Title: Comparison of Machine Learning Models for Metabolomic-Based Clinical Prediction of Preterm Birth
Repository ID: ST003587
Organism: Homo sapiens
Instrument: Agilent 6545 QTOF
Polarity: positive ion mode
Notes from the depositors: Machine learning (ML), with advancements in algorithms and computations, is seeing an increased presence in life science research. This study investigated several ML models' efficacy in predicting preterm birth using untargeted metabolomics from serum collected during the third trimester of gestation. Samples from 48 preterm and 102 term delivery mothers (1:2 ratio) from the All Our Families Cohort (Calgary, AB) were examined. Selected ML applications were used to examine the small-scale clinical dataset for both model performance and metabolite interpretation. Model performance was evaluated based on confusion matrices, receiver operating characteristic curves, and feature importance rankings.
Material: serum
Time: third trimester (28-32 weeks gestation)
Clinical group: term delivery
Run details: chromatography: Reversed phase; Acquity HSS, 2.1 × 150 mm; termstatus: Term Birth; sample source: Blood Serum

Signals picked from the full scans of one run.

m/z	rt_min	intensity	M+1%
269.099	5.18	1.3e3	-
583.328	5.18	5.4e2	-
291.111	5.19	9.8e2	-
253.140	5.19	4.9e2	-
153.091	5.19	4.4e2	-
885.521	5.19	4.2e2	-
293.135	5.19	3.6e2	-
150.091	5.19	5.7e2	-
406.214	5.20	6.1e2	-
240.121	5.20	5.6e2	-
131.085	5.20	3.7e2	-
207.159	5.20	8.0e2	-
295.151	5.20	4.4e2	-
523.271	5.20	4.0e2	-
430.299	5.20	3.9e2	-
267.156	5.21	1.0e3	-
164.104	5.21	7.9e2	-
210.065	5.21	1.4e3	-
405.208	5.21	1.3e3	-
135.044	5.21	4.5e2	-
212.062	5.21	4.1e2	-
207.099	5.22	2.0e3	-
190.081	5.22	1.4e3	-
553.318	5.22	6.4e2	-
249.109	5.22	5.9e2	-
263.125	5.22	5.0e2	-
318.196	5.22	5.0e2	-
269.135	5.23	9.6e2	-
959.567	5.23	4.2e2	-
436.258	5.24	8.9e2	-
728.749	5.24	7.8e2	79
496.814	5.24	3.8e2	-
739.739	5.25	5.4e2	78
312.144	5.25	3.6e2	-
736.733	5.25	7.0e2	80
491.490	5.25	5.3e2	81
750.730	5.25	3.4e2	-
725.743	5.26	1.4e3	64
742.748	5.26	4.4e2	73
433.239	5.26	3.9e2	-
299.181	5.26	3.7e2	-
747.723	5.26	3.7e2	69
731.757	5.26	9.2e2	79
316.172	5.26	4.6e2	-
123.057	5.27	6.0e2	-
283.114	5.27	5.5e2	-
700.285	5.27	4.9e2	-
725.242	5.27	4.8e2	-
297.130	5.28	7.2e2	-
243.120	5.28	4.2e2	-
241.140	5.28	4.0e2	-
279.120	5.29	8.1e2	-
321.130	5.29	7.2e2	-
996.589	5.29	4.0e2	-
186.149	5.29	3.6e2	-
231.158	5.30	1.3e3	-
206.115	5.30	4.7e2	-
343.172	5.30	1.4e3	-
208.130	5.30	1.1e3	-
386.240	5.30	4.1e2	-
497.308	5.30	3.8e2	-
144.062	5.30	3.7e2	-
82.021	5.31	3.8e2	-
111.968	5.31	3.6e2	-
597.344	5.31	3.5e2	-
329.156	5.31	1.0e3	-
253.105	5.32	5.4e2	-
287.124	5.33	9.6e2	-
288.126	5.33	3.6e2	-
480.285	5.33	6.7e2	-
450.240	5.33	4.8e2	-
223.094	5.34	1.1e3	-
449.234	5.34	9.2e2	-
271.078	5.34	5.1e2	-
91.006	5.34	4.3e2	-
231.023	5.35	9.5e2	-
96.960	5.35	3.6e2	-
474.326	5.35	3.5e2	-
265.104	5.35	3.4e2	-
245.114	5.35	2.0e3	-
291.119	5.35	3.9e2	-
325.124	5.36	1.0e3	-
293.136	5.37	4.3e2	-
227.125	5.38	2.1e3	-
163.073	5.38	9.9e2	-
209.048	5.38	4.1e2	-
281.135	5.38	4.0e2	-
362.222	5.39	8.7e2	-
141.091	5.39	3.6e2	-
90.507	5.39	1.5e3	-
131.929	5.39	3.8e2	-
943.987	5.39	3.5e2	-
285.130	5.40	9.9e2	-
125.541	5.40	7.5e2	-
311.146	5.40	4.6e2	-
153.091	5.40	4.2e2	-
215.065	5.40	9.0e2	-
218.211	5.40	8.1e2	-
272.185	5.41	7.6e2	-
197.117	5.41	6.9e2	-
392.253	5.41	4.1e2	-
331.172	5.42	5.7e2	-
369.151	5.42	4.7e2	-
359.203	5.42	4.2e2	-
638.723	5.42	1.1e3	68
207.099	5.42	9.1e2	-
630.741	5.42	4.3e2	-
619.750	5.43	1.0e3	60
127.538	5.43	3.5e2	-
523.307	5.44	1.9e3	-
197.078	5.44	6.9e2	-
107.070	5.44	4.9e2	-
112.966	5.44	3.5e2	-
209.114	5.45	9.9e2	-
121.557	5.45	6.1e2	-
286.200	5.45	1.0e3	-
524.311	5.45	5.1e2	-
373.182	5.45	4.9e2	-
237.110	5.46	8.8e2	-
247.086	5.46	8.4e2	-
101.043	5.46	5.4e2	-
279.120	5.47	1.4e3	-
425.300	5.47	8.6e2	-
493.260	5.47	7.6e2	-
241.104	5.48	1.1e3	-
241.203	5.48	5.6e2	-
223.169	5.49	2.0e3	-
293.143	5.49	3.8e2	-
182.190	5.49	7.0e2	-
287.146	5.50	1.4e3	-
191.068	5.50	1.0e3	-
343.172	5.50	9.8e2	-
123.080	5.50	5.2e2	-
253.105	5.50	3.4e2	-
291.180	5.50	3.6e2	-
132.004	5.50	3.5e2	-
99.003	5.50	3.4e2	-
227.059	5.51	1.3e3	-
165.067	5.51	7.1e2	-
255.158	5.51	6.4e2	-
95.086	5.51	3.6e2	-
180.033	5.51	3.4e2	-
233.076	5.51	1.5e3	-
253.140	5.51	1.3e3	-
284.057	5.51	8.6e2	-
171.101	5.51	7.6e2	-
208.085	5.51	5.6e2	-
223.130	5.52	1.3e3	-
400.289	5.52	4.2e2	-
567.333	5.53	1.2e3	-
156.560	5.53	7.0e2	-
215.127	5.54	9.6e2	-
299.182	5.54	4.2e2	-
277.102	5.54	7.0e2	-
233.138	5.54	5.8e2	-
345.187	5.54	5.2e2	-
375.198	5.55	7.1e2	-
299.145	5.55	4.8e2	-
568.337	5.55	3.4e2	-
403.229	5.56	4.1e2	-
225.146	5.56	3.8e2	-
537.286	5.57	4.6e2	-
212.200	5.57	1.8e3	-
160.991	5.57	7.4e2	-
101.059	5.57	5.9e2	-
202.017	5.57	5.7e2	-
234.992	5.57	4.7e2	-
241.104	5.58	9.4e2	-
217.989	5.58	8.6e2	-
241.140	5.58	5.2e2	-
105.934	5.58	4.2e2	-
283.151	5.59	8.5e2	-
179.002	5.59	7.8e2	-
197.115	5.59	7.4e2	-
235.153	5.59	6.7e2	-
333.169	5.59	3.5e2	-
206.996	5.59	3.5e2	-
241.068	5.60	4.8e2	-
61.508	5.60	3.8e2	-
229.140	5.60	3.5e2	-
239.125	5.60	8.5e2	-
331.151	5.61	5.0e2	-
444.315	5.61	5.0e2	-
131.929	5.61	3.7e2	-
249.109	5.61	1.3e3	-
321.130	5.61	4.3e2	-
237.146	5.62	3.6e2	-
450.274	5.62	1.3e3	-
271.115	5.62	8.2e2	-
611.360	5.62	8.2e2	-
221.078	5.62	7.5e2	-
281.098	5.62	5.3e2	-
245.175	5.62	3.5e2	-
191.127	5.63	1.3e3	-
205.083	5.63	7.9e2	-
161.065	5.63	6.0e2	-
208.130	5.63	5.5e2	-
219.098	5.63	4.4e2	-
109.101	5.63	3.9e2	-
112.990	5.63	3.6e2	-
292.070	5.63	1.3e3	-
305.160	5.63	1.2e3	-
235.092	5.63	1.0e3	-
156.068	5.63	8.1e2	-
238.142	5.63	5.7e2	-
117.091	5.63	5.5e2	-
285.065	5.63	5.4e2	-
218.088	5.63	5.2e2	-
291.051	5.63	4.0e2	-
172.028	5.64	1.1e3	-
71.085	5.64	5.5e2	-
217.082	5.64	4.6e2	-
315.156	5.64	4.5e2	-
465.199	5.64	4.5e2	-
99.080	5.65	1.3e3	-
419.224	5.65	9.6e2	-
136.056	5.65	6.8e2	-
105.033	5.65	6.8e2	-
581.313	5.65	3.6e2	-
186.221	5.66	1.1e3	-
122.096	5.67	4.1e2	-
234.111	5.67	7.9e2	-
299.145	5.67	7.1e2	-
235.130	5.67	5.0e2	-
184.206	5.67	4.4e2	-
307.151	5.67	3.5e2	-
488.341	5.68	3.8e2	-
177.088	5.69	1.1e3	-
339.187	5.69	3.8e2	-
267.120	5.70	8.5e2	-
181.120	5.70	3.6e2	-
239.162	5.71	4.7e2	-
199.094	5.72	3.8e2	-
655.386	5.72	3.9e2	-
267.156	5.72	3.6e2	-
207.159	5.73	8.0e2	-
263.125	5.73	3.9e2	-
333.144	5.73	8.9e2	-
285.130	5.73	3.5e2	-
312.217	5.75	6.5e2	-
280.165	5.75	3.7e2	-
307.151	5.76	3.5e2	-
296.185	5.76	3.8e2	-
250.141	5.76	3.6e2	-
245.174	5.77	1.4e3	-
151.070	5.77	6.2e2	-
355.126	5.77	3.5e2	-
183.078	5.78	1.5e3	-
210.111	5.78	1.4e3	-
195.099	5.78	1.1e3	-
98.984	5.78	6.8e2	-
153.128	5.78	5.9e2	-
361.201	5.78	4.2e2	-
310.200	5.78	1.2e3	-
463.250	5.78	9.6e2	-
357.187	5.79	1.1e3	-
227.125	5.79	4.7e2	-
91.006	5.79	3.8e2	-
309.130	5.80	4.2e2	-
238.142	5.81	6.7e2	-
249.109	5.82	1.1e3	-
241.140	5.82	1.1e3	-
123.080	5.82	4.4e2	-
300.216	5.82	1.3e3	-
314.231	5.82	6.3e2	-
274.141	5.82	6.3e2	-
327.176	5.83	5.5e2	-
291.120	5.83	4.1e2	-
137.551	5.83	3.5e2	-
71.085	5.84	1.4e3	-
156.068	5.84	1.2e3	-
297.061	5.84	1.1e3	-
245.047	5.84	4.2e2	-
225.110	5.84	3.5e2	-
251.089	5.84	3.4e2	-
297.172	5.84	2.0e3	36
343.067	5.84	1.6e3	-
212.098	5.84	1.6e3	-
321.122	5.84	1.5e3	-
425.212	5.84	1.4e3	-
419.194	5.84	1.3e3	-
281.097	5.84	1.3e3	-
311.146	5.84	1.3e3	31
229.075	5.84	1.1e3	-
263.058	5.84	7.7e2	-
117.091	5.84	7.4e2	-
360.056	5.84	7.0e2	-
327.143	5.84	5.5e2	-
131.929	5.84	4.6e2	-
203.111	5.84	4.5e2	-
187.004	5.84	4.4e2	-
331.617	5.84	4.4e2	-
456.140	5.84	4.2e2	-
345.157	5.84	4.0e2	-
350.029	5.84	3.5e2	-
136.056	5.85	1.8e3	-
313.147	5.85	1.6e3	27
307.157	5.85	1.5e3	29
223.048	5.85	1.0e3	-
219.089	5.85	9.3e2	-
107.966	5.85	7.2e2	-
155.038	5.85	6.7e2	-
332.120	5.85	6.5e2	-
237.061	5.85	3.6e2	-
202.113	5.86	1.7e3	38
324.134	5.86	9.6e2	-
112.990	5.86	8.6e2	-
217.589	5.86	6.8e2	-
140.068	5.86	5.1e2	-
156.051	5.86	4.1e2	-
533.186	5.86	4.0e2	-
334.136	5.86	3.9e2	-
217.089	5.86	3.9e2	-
279.073	5.86	3.9e2	-
172.028	5.87	1.9e3	-
235.092	5.87	1.4e3	-
205.083	5.87	1.3e3	-
290.044	5.87	1.0e3	-
237.109	5.87	6.9e2	-
403.228	5.87	5.9e2	-
376.237	5.87	4.1e2	-
149.012	5.87	3.4e2	-
161.065	5.87	1.2e3	-
507.276	5.87	5.9e2	-
285.065	5.87	5.1e2	-
283.151	5.88	8.1e2	-
196.131	5.88	4.9e2	-
253.103	5.88	4.3e2	-
265.104	5.88	7.8e2	-
279.120	5.88	3.9e2	-
241.104	5.89	3.6e2	-
329.193	5.89	6.7e2	-
207.099	5.90	1.2e3	-
239.125	5.91	1.7e3	-
465.248	5.91	5.9e2	-
123.080	5.91	5.2e2	-
345.188	5.91	3.7e2	-
219.097	5.91	3.4e2	-
156.138	5.92	1.0e3	-
229.141	5.94	1.0e3	-
374.214	5.94	4.9e2	-
273.167	5.94	1.0e3	-
211.097	5.94	6.8e2	-
551.302	5.94	5.7e2	-
357.187	5.94	3.6e2	-
149.059	5.95	1.6e3	-
223.130	5.96	9.1e2	-
105.033	5.96	5.9e2	-
179.104	5.96	5.7e2	-
169.086	5.96	3.8e2	-
327.177	5.97	7.0e2	-
152.016	5.97	6.1e2	-
223.094	5.97	6.1e2	-
61.508	5.97	3.6e2	-
625.375	5.98	1.4e3	35
195.099	5.98	1.1e3	-
139.112	5.98	6.1e2	-
289.140	5.98	4.8e2	-
943.987	5.98	3.3e2	-
157.122	5.98	4.5e2	-
277.143	5.98	4.0e2	-
287.182	5.99	5.2e2	-
219.098	5.99	4.2e2	-
333.144	5.99	7.9e2	-
209.078	5.99	7.6e2	-
310.200	5.99	4.7e2	-
144.138	6.00	8.8e2	-
243.156	6.00	2.0e3	-
271.149	6.01	1.2e3	-
295.151	6.02	9.0e2	-
257.136	6.02	4.2e2	-
595.328	6.03	4.8e2	-
280.019	6.04	5.0e2	-
122.019	6.04	3.4e2	-
346.195	6.04	6.1e2	-
389.213	6.04	3.4e2	-
669.401	6.05	6.6e2	-
458.331	6.05	3.5e2	-
181.122	6.05	1.3e3	-
281.135	6.05	5.6e2	-
464.290	6.06	9.2e2	-
123.080	6.06	3.7e2	-
295.189	6.07	6.1e2	-
368.209	6.07	6.6e2	-
309.130	6.08	5.6e2	-
177.148	6.08	4.7e2	-
639.354	6.08	3.6e2	-
313.161	6.09	1.7e3	-
291.117	6.09	1.8e3	-
163.568	6.09	1.6e3	-
247.153	6.09	1.3e3	-
285.101	6.09	7.6e2	-
143.054	6.09	5.2e2	-
265.141	6.10	5.9e2	-
177.006	6.10	3.8e2	-
301.072	6.10	3.6e2	-
317.192	6.10	9.5e2	-
253.104	6.10	5.3e2	-
251.125	6.12	7.7e2	-
293.135	6.12	3.4e2	-
